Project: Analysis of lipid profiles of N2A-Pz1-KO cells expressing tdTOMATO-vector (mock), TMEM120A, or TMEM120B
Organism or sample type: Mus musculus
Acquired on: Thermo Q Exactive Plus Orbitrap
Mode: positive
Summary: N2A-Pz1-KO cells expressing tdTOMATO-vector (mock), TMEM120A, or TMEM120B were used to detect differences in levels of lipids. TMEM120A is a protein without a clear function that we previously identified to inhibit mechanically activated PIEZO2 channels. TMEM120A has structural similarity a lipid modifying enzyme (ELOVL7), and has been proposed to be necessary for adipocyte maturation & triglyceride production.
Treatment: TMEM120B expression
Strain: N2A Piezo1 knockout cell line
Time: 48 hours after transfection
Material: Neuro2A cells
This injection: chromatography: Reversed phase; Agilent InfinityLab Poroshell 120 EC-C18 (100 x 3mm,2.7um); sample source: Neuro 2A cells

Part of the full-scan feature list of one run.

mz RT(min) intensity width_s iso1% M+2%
657.581 13.41 2.1e5 13 - -
712.488 13.41 2.1e5 11 48 -
526.566 13.41 1.1e5 7 - -
936.644 13.41 8.9e4 8 - -
539.162 13.42 2.1e5 9 - -
846.676 13.42 1.5e5 13 - -
859.585 13.42 1.5e5 17 - -
796.524 13.42 1.2e5 8 - -
821.608 13.43 5.4e5 17 - -
811.288 13.43 2.5e5 11 - -
890.655 13.43 2.4e5 7 45 -
756.539 13.43 2.3e5 4 - -
694.537 13.43 2.1e5 14 56 -
754.073 13.43 1.6e5 7 - -
752.521 13.43 1.4e5 17 - -
1135.332 13.43 1.4e5 4 82 -
650.004 13.43 1.2e5 104 - -
853.605 13.43 1.2e5 6 - -
537.506 13.44 6.8e5 12 - -
805.554 13.44 4.1e5 10 - -
762.580 13.44 4.0e5 14 - -
768.579 13.44 2.3e5 7 - -
854.565 13.44 1.8e5 8 - -
787.507 13.44 1.2e5 6 - -
776.542 13.44 1.1e5 3 - -
625.967 13.44 9.2e4 4 - -
695.567 13.44 6.6e5 10 - -
538.161 13.44 6.6e5 10 - -
842.625 13.44 6.3e5 12 - -
777.327 13.44 3.1e5 11 - -
558.485 13.44 1.7e5 15 - -
658.584 13.44 1.3e5 12 - -
767.080 13.45 2.1e5 9 - -
594.943 13.45 1.6e5 29 - -
822.610 13.45 1.6e5 6 - -
859.652 13.45 1.4e5 9 - -
922.636 13.45 1.3e5 5 - -
607.566 13.45 1.3e5 5 - -
381.372 13.45 1.1e5 4 - -
617.517 13.46 2.2e5 10 - -
794.261 13.46 1.8e5 11 - -
788.331 13.46 1.6e5 11 - -
816.621 13.46 1.6e5 12 - -
782.060 13.46 1.5e5 5 - -
830.566 13.47 6.8e5 11 - -
843.628 13.47 4.8e5 9 - -
586.437 13.47 3.7e5 8 56 -
786.503 13.47 2.3e5 8 - -
788.614 13.47 2.2e5 5 - -
528.461 13.47 2.2e5 7 - -
341.304 13.47 1.4e5 6 - -
780.266 13.47 1.3e5 9 - -
727.526 13.47 1.3e5 6 - -
418.388 13.47 1.2e5 12 - -
574.503 13.47 1.2e5 11 - -
621.469 13.47 9.8e4 5 104 -
730.574 13.48 5.6e5 9 48 -
728.459 13.48 3.2e5 3 - -
703.526 13.48 3.0e5 10 - -
824.578 13.48 2.7e5 12 - -
859.688 13.48 2.7e5 14 - -
525.506 13.48 2.3e5 9 - -
634.584 13.48 2.0e5 8 43 -
443.409 13.48 2.0e5 9 - -
727.958 13.48 1.8e5 8 - -
840.607 13.48 1.6e5 13 - -
376.395 13.48 1.4e5 6 - -
566.912 13.48 1.4e5 13 - -
795.068 13.48 1.4e5 5 - -
403.232 13.48 1.3e5 20 - -
854.732 13.48 1.3e5 6 - -
892.641 13.48 9.7e4 6 - -
770.568 13.49 7.3e5 21 - -
800.578 13.49 5.4e5 9 60 -
616.514 13.49 5.0e5 9 - -
762.502 13.49 5.0e5 5 63 -
803.351 13.49 3.5e5 8 - -
337.307 13.49 3.3e5 7 21 -
877.615 13.49 2.8e5 7 - -
751.600 13.49 1.8e5 11 - -
368.351 13.49 1.7e5 3 - -
360.323 13.49 1.5e5 12 - -
673.542 13.49 1.4e5 12 - -
743.604 13.49 1.4e5 8 - -
465.391 13.49 1.3e5 6 - -
884.617 13.49 1.1e5 8 - -
432.885 13.49 1.0e5 3 - -
812.291 13.49 1.0e5 5 - -
676.571 13.49 8.7e4 4 - -
715.543 13.50 4.8e5 10 - -
762.598 13.50 4.4e5 13 - -
769.555 13.50 4.1e5 11 - -
831.569 13.50 3.5e5 11 - -
866.625 13.50 2.3e5 13 - -
804.609 13.50 1.9e5 6 - -
725.508 13.50 1.7e5 8 - -
687.558 13.50 1.6e5 12 - -
371.204 13.50 1.6e5 9 - -
696.570 13.50 1.3e5 5 - -
726.533 13.50 1.3e5 5 - -
617.586 13.50 1.3e5 14 - -
454.461 13.50 1.1e5 10 - -
889.452 13.50 9.5e4 4 - -
842.590 13.51 8.0e5 12 - -
758.285 13.51 7.6e5 10 42 -
811.592 13.51 6.6e5 8 - -
806.625 13.51 5.7e5 8 - -
868.641 13.51 5.3e5 8 51 -
460.435 13.51 5.1e5 8 35 -
432.331 13.51 3.0e5 13 - -
846.619 13.51 2.2e5 9 - -
506.492 13.51 1.7e5 11 - -
912.642 13.51 1.5e5 7 - -
500.370 13.51 1.4e5 9 - -
915.591 13.51 1.3e5 5 - -
383.330 13.51 1.1e5 11 - -
563.539 13.51 1.1e5 5 - -
822.562 13.51 1.0e5 7 - -
548.503 13.51 9.2e4 8 - -
888.566 13.51 9.0e4 3 - -
524.503 13.51 6.9e5 9 - -
682.289 13.51 5.2e5 8 27 -
633.581 13.51 4.7e5 11 - -
696.519 13.51 3.7e5 7 49 -
858.581 13.51 2.9e5 13 - -
812.519 13.51 2.4e5 4 - -
778.585 13.51 2.1e5 8 - -
840.716 13.51 1.6e5 8 - -
855.569 13.51 1.4e5 8 - -
1137.732 13.51 1.4e5 17 - -
857.586 13.51 1.3e5 7 - -
395.388 13.51 1.1e5 8 - -
678.337 13.52 4.8e5 8 - -
776.314 13.52 3.1e5 9 - -
820.631 13.52 2.7e5 13 - -
816.536 13.52 2.2e5 12 77 -
783.067 13.52 1.9e5 4 - -
878.618 13.52 1.7e5 8 - -
805.613 13.52 1.4e5 9 - -
838.651 13.52 1.1e5 6 - -
781.592 13.52 1.1e5 7 - -
413.446 13.52 1.1e5 7 - -
911.639 13.53 4.2e5 5 - -
858.600 13.53 2.7e5 11 68 -
807.629 13.53 2.6e5 8 - -
626.440 13.53 1.2e5 6 - -
380.279 13.53 1.1e5 5 - -
748.549 13.53 8.8e4 6 - -
763.311 13.54 6.4e5 8 53 -
843.592 13.54 4.9e5 11 - -
650.511 13.54 4.5e5 8 43 -
826.594 13.54 2.8e5 13 71 -
768.266 13.54 2.6e5 5 - -
424.451 13.54 1.6e5 8 - -
658.524 13.54 1.2e5 5 - -
1163.748 13.54 1.2e5 13 - -
896.657 13.54 1.1e5 8 - -
625.967 13.54 1.0e5 4 - -
840.538 13.54 9.2e4 3 - -
582.472 13.55 4.0e5 7 52 -
632.509 13.55 2.8e5 10 - -
420.318 13.55 2.6e5 14 - -
566.550 13.55 2.3e5 3 - -
830.587 13.55 2.2e5 12 35 -
486.451 13.55 1.9e5 9 - -
363.323 13.55 1.9e5 7 - -
864.622 13.55 1.4e5 11 - -
463.345 13.55 1.2e5 8 - -
430.888 13.55 1.2e5 8 - -
309.314 13.56 7.1e5 8 17 -
497.503 13.56 6.9e5 7 30 11
789.522 13.56 3.3e5 5 - -
845.644 13.56 3.3e5 9 - -
893.324 13.56 2.2e5 6 - -
713.572 13.56 1.3e5 7 - -
372.318 13.56 1.3e5 17 - -
554.477 13.56 1.2e5 7 - -
847.624 13.56 1.2e5 6 - -
455.493 13.56 9.8e4 5 - -
835.688 13.57 2.3e5 6 - -
821.588 13.57 1.4e5 10 - -
710.559 13.57 1.2e5 5 - -
376.395 13.57 9.7e4 4 - -
936.652 13.57 2.3e5 9 77 -
716.558 13.57 1.9e5 5 - -
311.330 13.57 1.8e5 7 - -
755.081 13.57 1.8e5 4 - -
868.604 13.57 1.4e5 5 - -
738.064 13.57 1.2e5 4 - -
796.582 13.58 7.0e5 8 - -
892.320 13.58 5.8e5 6 - -
788.519 13.58 5.3e5 7 - -
855.247 13.58 4.4e5 6 20 -
821.673 13.58 1.9e5 5 - -
919.625 13.58 1.4e5 4 - -
382.403 13.59 7.0e5 12 30 -
844.641 13.59 4.7e5 13 - -
746.061 13.59 2.4e5 4 - -
705.579 13.59 1.9e5 8 - -
659.596 13.59 1.9e5 5 - -
